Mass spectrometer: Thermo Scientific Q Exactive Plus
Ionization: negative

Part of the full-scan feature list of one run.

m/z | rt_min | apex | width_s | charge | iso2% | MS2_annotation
165.0194 | 5.52 | 2.0e6 | 3 | - | - |
339.1664 | 5.59 | 2.9e6 | 3 | 1 | 2 |
268.1354 | 5.60 | 3.6e6 | 4 | 1 | 1 |
165.0194 | 5.67 | 9.1e6 | 4 | 1 | 1 |
121.0295 | 5.67 | 1.6e6 | 4 | 1 | - |
204.0701 | 5.94 | 9.4e5 | 4 | 1 | 4 | C8H14NO3S-
301.1770 | 5.96 | 9.2e5 | 3 | 1 | 2 | C14H25N2O5-
383.1924 | 5.98 | 3.0e6 | 3 | 1 | 3 |
285.1709 | 6.00 | 1.4e6 | 3 | 1 | 2 |
89.0244 | 6.05 | 1.0e6 | 24 | - | - |
131.0713 | 6.13 | 7.4e7 | 7 | 1 | - |
121.0294 | 6.13 | 4.5e6 | 6 | 1 | - |
89.0244 | 6.19 | 1.1e6 | 9 | - | - |
441.0126 | 6.20 | 1.0e7 | 3 | 1 | 96 |
458.0027 | 6.20 | 5.9e6 | 6 | 1 | 93 |
445.0064 | 6.20 | 3.0e6 | 3 | 1 | 10 |
461.9966 | 6.20 | 1.7e6 | 7 | 1 | 10 |
432.9808 | 6.20 | 9.8e5 | 4 | 1 | 46 |
527.0859 | 6.21 | 2.7e6 | 4 | 1 | 102 |
85.0659 | 6.24 | 1.1e6 | 4 | 1 | - |
427.2184 | 6.31 | 2.3e6 | 3 | 1 | 4 |
190.0511 | 6.38 | 1.6e6 | 3 | 1 | - |
159.0664 | 6.40 | 9.2e5 | 3 | - | - |
187.0072 | 6.42 | 1.7e6 | 4 | 1 | 4 |
172.0981 | 6.43 | 1.5e6 | 4 | - | - |
159.0664 | 6.44 | 1.4e6 | 4 | - | - |
159.0663 | 6.53 | 5.9e6 | 3 | - | - |
172.0980 | 6.54 | 6.9e6 | 4 | 1 | 1 |
89.0245 | 6.54 | 9.6e5 | 22 | - | - |
471.2450 | 6.61 | 2.2e6 | 3 | 1 | 5 |
189.0770 | 6.62 | 1.8e6 | 4 | 1 | 1 |
89.0245 | 6.65 | 9.2e5 | 10 | - | - |
209.0457 | 6.66 | 3.0e6 | 3 | 1 | 1 |
165.0558 | 6.80 | 4.4e6 | 3 | 1 | - | C9H9O3-
165.0557 | 6.85 | 8.9e6 | 2 | - | - |
323.1613 | 6.87 | 1.0e6 | 3 | 1 | 2 |
515.2710 | 6.88 | 2.2e6 | 3 | 1 | 5 |
165.0557 | 6.89 | 1.3e7 | 2 | 1 | - |
321.1456 | 6.89 | 4.6e6 | 6 | 1 | 2 |
173.0819 | 6.92 | 1.2e6 | 4 | 1 | - |
166.0590 | 6.93 | 1.5e6 | 2 | - | - |
89.0244 | 6.95 | 9.6e5 | 22 | - | - |
166.0590 | 6.98 | 5.4e6 | 3 | 1 | 1 |
165.0556 | 7.02 | 6.7e7 | 4 | 1 | - |
147.0452 | 7.02 | 3.6e6 | 4 | 1 | - |
119.0502 | 7.02 | 1.7e6 | 4 | 1 | - |
331.1187 | 7.02 | 1.3e6 | 3 | 1 | 3 |
165.0556 | 7.09 | 2.4e7 | 3 | 1 | - |
211.0612 | 7.09 | 2.1e6 | 4 | 1 | 1 |
121.0658 | 7.09 | 1.4e6 | 3 | 1 | - |
559.2969 | 7.12 | 1.8e6 | 3 | 1 | 6 |
305.1508 | 7.32 | 9.5e5 | 3 | 1 | 2 | C16H21N2O4-
603.3233 | 7.35 | 1.5e6 | 3 | 1 | 8 |
679.3755 | 7.42 | 1.2e6 | 3 | 1 | 8 |
204.0666 | 7.48 | 1.1e7 | 3 | 1 | - |
647.3495 | 7.54 | 1.2e6 | 3 | 1 | 8 |
305.1508 | 7.56 | 1.3e6 | 4 | 1 | 2 | C16H21N2O4-
323.1612 | 7.59 | 2.0e6 | 3 | 1 | 2 |
723.4016 | 7.61 | 1.4e6 | 4 | 1 | 9 |
691.3757 | 7.74 | 1.2e6 | 3 | 1 | 9 |
767.4504 | 7.79 | 1.6e6 | 3 | 1 | 10 |
144.0455 | 7.83 | 1.6e6 | 2 | - | - |
422.1756 | 7.84 | 1.1e6 | 3 | 1 | 3 | C20H28N3O5S-
144.0455 | 7.90 | 8.6e6 | 4 | - | - |
447.2057 | 7.92 | 1.0e6 | 3 | 1 | 3 |
735.4018 | 7.92 | 9.6e5 | 3 | 1 | 9 |
487.2369 | 7.96 | 1.1e7 | 3 | 1 | 3 |
811.4775 | 7.96 | 2.4e6 | 3 | 1 | 11 |
144.0454 | 7.96 | 2.2e7 | 5 | 1 | - |
89.0244 | 7.98 | 9.0e5 | 28 | - | - |
283.0676 | 8.04 | 1.8e6 | 4 | 1 | 6 |
855.5301 | 8.11 | 1.8e6 | 3 | 1 | 12 |
187.0976 | 8.23 | 3.5e6 | 4 | 1 | 1 |
899.5586 | 8.26 | 1.6e6 | 3 | 1 | 13 |
445.1901 | 8.33 | 9.4e5 | 3 | 1 | 2 |
943.5695 | 8.39 | 1.6e6 | 3 | 1 | 15 |
417.1588 | 8.44 | 9.9e5 | 3 | 1 | 3 |
987.5976 | 8.52 | 1.5e6 | 3 | 1 | 15 |
1031.6256 | 8.65 | 1.2e6 | 4 | 1 | 16 |
317.1505 | 8.75 | 8.0e6 | 3 | 1 | 2 |
1075.6327 | 8.76 | 1.3e6 | 3 | 1 | 19 |
459.1696 | 8.80 | 1.0e6 | 3 | 1 | 3 |
1119.6603 | 8.87 | 1.0e6 | 3 | 1 | 21 |
297.0979 | 8.93 | 1.2e6 | 3 | 1 | 2 | C14H17O7-
283.1186 | 8.96 | 3.5e6 | 4 | 1 | 2 |
257.1296 | 8.96 | 1.2e6 | 4 | 1 | 1 |
317.1508 | 9.04 | 5.3e6 | 4 | 1 | 2 | C17H21N2O4-
112.9856 | 9.07 | 1.1e6 | 181 | - | - |
357.1014 | 9.09 | 4.5e6 | 3 | 1 | 4 |
319.1663 | 9.16 | 2.8e6 | 3 | 1 | 2 | C17H23N2O4-
912.5486 | 9.20 | 3.2e6 | 4 | 1 | 16 |
896.5531 | 9.28 | 1.4e6 | 3 | 1 | 17 |
651.2865 | 9.40 | 1.1e6 | 3 | - | - |
591.3181 | 9.42 | 2.4e7 | 5 | 1 | - | C33H43N4O6-
589.3032 | 9.49 | 3.1e7 | 5 | 1 | - |
652.2986 | 9.49 | 1.2e6 | 5 | 1 | - |
201.1133 | 9.49 | 9.2e5 | 3 | 1 | - |
593.3344 | 9.51 | 5.2e6 | 3 | 1 | 8 |
695.3130 | 9.54 | 9.6e5 | 3 | 1 | 9 |
112.9856 | 9.66 | 1.2e6 | 24 | - | - |
